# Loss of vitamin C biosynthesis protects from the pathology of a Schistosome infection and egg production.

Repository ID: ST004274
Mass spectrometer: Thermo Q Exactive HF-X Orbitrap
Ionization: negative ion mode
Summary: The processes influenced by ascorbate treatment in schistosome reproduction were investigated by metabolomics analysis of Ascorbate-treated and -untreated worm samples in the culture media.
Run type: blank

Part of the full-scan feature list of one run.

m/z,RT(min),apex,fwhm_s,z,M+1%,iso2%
498.289,1.30,9.6e6,5,1,29,-
249.078,1.30,7.0e6,3,2,27,-
497.167,1.30,5.7e6,5,-,-,-
171.103,1.30,5.3e6,6,-,-,-
171.060,1.30,4.4e6,3,-,-,-
200.093,1.30,3.7e6,3,-,-,-
158.061,1.30,2.5e6,3,1,16,-
129.056,1.30,2.2e6,16,-,-,-
225.008,1.30,2.2e6,9,-,-,-
143.071,1.30,1.7e6,5,-,-,-
208.098,1.30,1.6e6,6,-,-,-
163.076,1.30,1.6e6,5,-,-,-
242.176,1.32,1.4e7,5,-,-,-
157.124,1.32,7.7e6,6,-,-,-
115.076,1.32,6.9e6,5,-,-,-
186.114,1.32,5.5e6,5,-,-,-
129.092,1.32,4.3e6,6,-,-,-
582.378,1.32,3.7e6,7,-,-,-
307.112,1.32,1.6e6,5,-,-,-
208.065,1.35,3.3e6,3,-,-,-
135.045,1.37,1.4e7,14,1,7,-
101.061,1.37,5.8e6,8,-,-,-
121.029,1.37,3.4e6,13,-,-,-
217.119,1.37,2.1e6,10,1,11,-
165.019,1.41,6.1e6,11,-,-,-
166.054,1.41,2.8e6,13,1,5,-
101.061,1.43,4.5e6,10,-,-,-
156.991,1.45,2.0e6,11,-,-,-
270.102,1.45,1.8e6,13,1,11,-
208.065,1.47,1.0e7,10,1,7,4
123.902,1.49,1.8e6,10,-,-,-
89.024,1.51,1.8e6,14,-,-,-
119.035,1.52,9.3e6,5,-,-,-
119.035,1.62,4.8e6,5,-,-,-
89.024,1.64,1.9e6,6,1,3,-
119.035,1.66,9.4e6,6,-,-,-
135.045,1.68,5.8e6,16,-,-,-
123.902,1.72,2.4e6,7,-,-,-
89.024,1.74,1.9e6,24,-,-,-
119.035,1.76,9.0e6,17,-,-,-
168.989,1.78,4.6e6,14,-,-,-
114.936,1.78,4.5e6,8,-,-,-
128.035,1.83,2.2e6,18,1,5,-
167.837,1.83,1.7e6,6,-,-,-
168.989,1.85,4.0e6,9,-,-,-
135.045,1.87,4.1e6,8,-,-,-
94.981,1.89,1.2e7,6,-,-,-
135.945,1.93,7.6e6,16,-,-,-
353.049,1.93,5.7e6,29,1,21,5
166.054,1.93,4.8e6,22,1,4,5
172.958,1.93,3.0e6,16,-,-,-
137.940,1.93,2.9e6,38,-,-,-
270.102,1.93,2.9e6,32,1,9,4
339.200,1.93,2.1e6,52,-,-,-
114.936,1.95,2.5e7,10,-,-,-
116.934,1.97,1.3e7,7,-,-,-
94.981,1.97,1.1e7,7,-,-,-
108.996,1.97,3.4e6,13,-,-,-
155.002,1.99,1.3e7,46,-,-,-
141.017,1.99,1.1e7,17,1,3,-
158.871,1.99,2.5e6,36,-,-,-
156.991,1.99,2.2e6,17,-,-,-
114.936,2.00,4.6e7,8,-,-,-
94.981,2.02,1.2e7,15,-,-,-
94.981,2.06,9.2e6,3,-,-,-
165.019,2.06,3.0e6,16,-,-,-
98.949,2.08,1.8e6,9,-,-,-
116.934,2.12,2.8e7,11,-,-,-
123.902,2.12,5.4e6,5,-,-,-
173.950,2.12,2.9e6,8,-,-,-
114.936,2.14,6.1e7,11,-,-,-
135.045,2.14,4.3e6,7,-,-,-
94.981,2.23,7.0e6,6,-,-,-
135.945,2.23,5.4e6,6,-,-,-
135.045,2.25,4.0e6,7,-,-,-
114.936,2.27,7.1e7,7,-,-,-
116.934,2.27,3.3e7,8,-,-,-
149.905,2.27,2.7e6,24,-,-,-
165.019,2.33,3.4e6,9,-,-,-
94.981,2.35,5.8e6,7,-,-,-
116.929,2.35,2.9e6,8,-,-,-
135.945,2.42,4.5e6,16,-,-,-
156.991,2.42,2.0e6,39,-,-,-
114.936,2.44,1.1e8,13,-,-,-
123.902,2.44,1.0e7,22,-,-,-
173.950,2.44,6.2e6,20,-,-,-
94.981,2.44,5.3e6,6,-,-,-
203.869,2.44,4.6e6,16,-,-,-
149.905,2.44,3.8e6,17,1,2,36
116.934,2.50,4.8e7,8,-,-,-
114.936,2.54,1.1e8,6,-,-,-
116.929,2.54,3.1e6,9,-,-,-
149.945,2.56,3.9e6,48,1,3,-
173.950,2.58,8.4e6,9,1,3,38
114.936,2.62,2.0e8,6,1,0,45
123.902,2.62,1.8e7,14,1,1,31
203.869,2.62,1.6e7,7,1,3,87
135.971,2.62,1.0e7,5,-,-,-
147.947,2.62,9.6e6,47,-,-,-
130.931,2.62,4.8e6,11,1,2,37
115.940,2.62,3.8e6,13,1,2,35
116.929,2.62,3.3e6,5,1,16,3
212.835,2.62,3.0e6,10,-,-,-
207.865,2.62,3.0e6,8,-,-,-
214.833,2.62,2.9e6,9,-,-,-
127.897,2.62,2.0e6,22,-,-,-
294.800,2.62,1.9e6,7,-,-,-
325.184,2.64,3.4e6,56,-,-,-
311.169,2.64,3.0e6,55,1,22,7
206.960,2.65,5.2e6,36,-,-,-
103.957,2.65,2.2e6,42,-,-,-
208.958,2.65,2.2e6,21,-,-,-
180.034,2.67,5.8e6,8,1,6,5
137.967,2.67,1.8e6,7,1,14,-
171.012,2.71,7.5e7,5,1,6,4
192.049,2.71,4.6e7,6,1,10,4
333.092,2.71,2.7e7,6,1,16,4
289.102,2.71,9.5e6,6,1,15,5
129.056,2.71,7.2e6,5,-,-,-
155.002,2.71,5.3e6,6,-,-,-
115.076,2.71,4.8e6,5,-,-,-
207.012,2.71,4.3e6,6,1,9,4
139.007,2.71,4.1e6,5,-,-,-
137.024,2.71,3.1e6,5,-,-,-
281.060,2.71,2.6e6,6,2,18,-
234.034,2.71,2.4e6,5,-,-,-
181.992,2.71,1.8e6,5,-,-,-
248.080,2.73,8.5e6,6,2,27,-
242.176,2.73,8.1e6,5,1,12,-
582.378,2.73,2.7e6,6,1,35,-
554.346,2.73,2.5e6,5,1,28,-
255.088,2.73,1.7e6,6,-,-,-
135.045,2.75,2.8e7,3,1,7,-
94.981,2.77,9.5e6,5,-,-,-
165.019,2.77,7.2e6,16,1,7,2
101.061,2.77,2.6e6,17,-,-,-
135.045,2.79,2.5e7,23,1,8,-
141.017,2.79,1.0e7,15,-,-,-
94.981,2.88,9.8e6,7,-,-,-
233.105,2.88,6.6e6,15,1,11,-
208.065,2.90,2.3e7,45,1,6,-
155.002,2.90,1.2e7,5,-,-,-
135.945,2.90,7.3e6,34,-,-,-
114.936,2.90,6.0e6,16,-,-,-
166.054,2.90,3.2e6,45,1,4,4
141.017,2.98,8.9e6,13,-,-,-
135.045,3.13,1.3e7,7,-,-,-
121.031,3.13,2.5e6,7,-,-,-
168.989,3.15,3.9e6,9,-,-,-
155.002,3.17,1.3e7,31,-,-,-
101.061,3.17,2.6e6,24,-,-,-
391.005,3.19,1.6e6,20,1,21,9
353.049,3.21,1.1e8,18,1,20,4
114.936,3.21,6.0e6,7,-,-,-
375.031,3.21,4.2e6,20,1,20,2
111.020,3.23,4.4e6,17,1,5,5
114.936,3.32,3.3e6,5,-,-,-
121.029,3.38,7.8e6,18,1,7,-
168.989,3.38,4.1e6,21,-,-,-
172.958,3.38,2.2e6,31,-,-,-
94.981,3.40,7.7e6,9,-,-,-
94.981,3.44,6.4e6,5,-,-,-
101.061,3.55,2.8e6,9,-,-,-
119.035,3.61,6.0e6,5,-,-,-
121.030,3.61,5.9e6,19,-,-,-
156.991,3.61,2.0e6,11,1,4,-
141.017,3.65,6.0e6,8,-,-,-
119.035,3.79,6.5e6,8,-,-,-
101.061,3.79,2.4e6,4,-,-,-
255.233,3.96,1.1e7,110,-,-,-
119.035,3.98,6.1e6,6,-,-,-
168.989,3.98,4.1e6,13,1,3,-
101.061,3.98,2.8e6,11,-,-,-
128.942,4.00,6.3e6,7,-,-,-
130.939,4.00,1.8e6,9,-,-,-
119.035,4.10,7.0e6,8,-,-,-
128.942,4.10,5.9e6,7,1,1,29
208.065,4.12,5.7e6,23,-,-,-
119.035,4.20,5.9e6,8,-,-,-
168.989,4.27,3.7e6,16,-,-,-
208.065,4.29,1.4e7,10,1,7,4
101.061,4.29,2.9e6,15,-,-,-
112.052,4.29,2.0e6,9,1,4,-
130.087,4.29,1.9e6,6,-,-,-
87.009,4.31,3.0e6,5,-,-,-
135.971,4.31,2.5e6,6,-,-,-
141.017,4.37,1.4e7,12,-,-,-
208.119,4.39,2.0e6,6,-,-,-
123.902,4.39,1.7e6,8,-,-,-
148.062,4.39,1.7e6,15,1,6,-
227.104,4.39,1.6e6,8,1,11,-
119.035,4.43,1.1e7,7,-,-,-
168.989,4.43,3.9e6,8,-,-,-
87.009,4.45,1.3e7,5,-,-,-
87.009,4.47,1.4e7,7,-,-,-
141.017,4.54,1.3e7,18,-,-,-
135.971,4.54,3.3e6,29,1,2,4
243.062,4.54,1.9e6,9,1,9,-
119.035,4.56,1.4e7,17,-,-,-
208.119,4.56,4.1e6,7,-,-,-
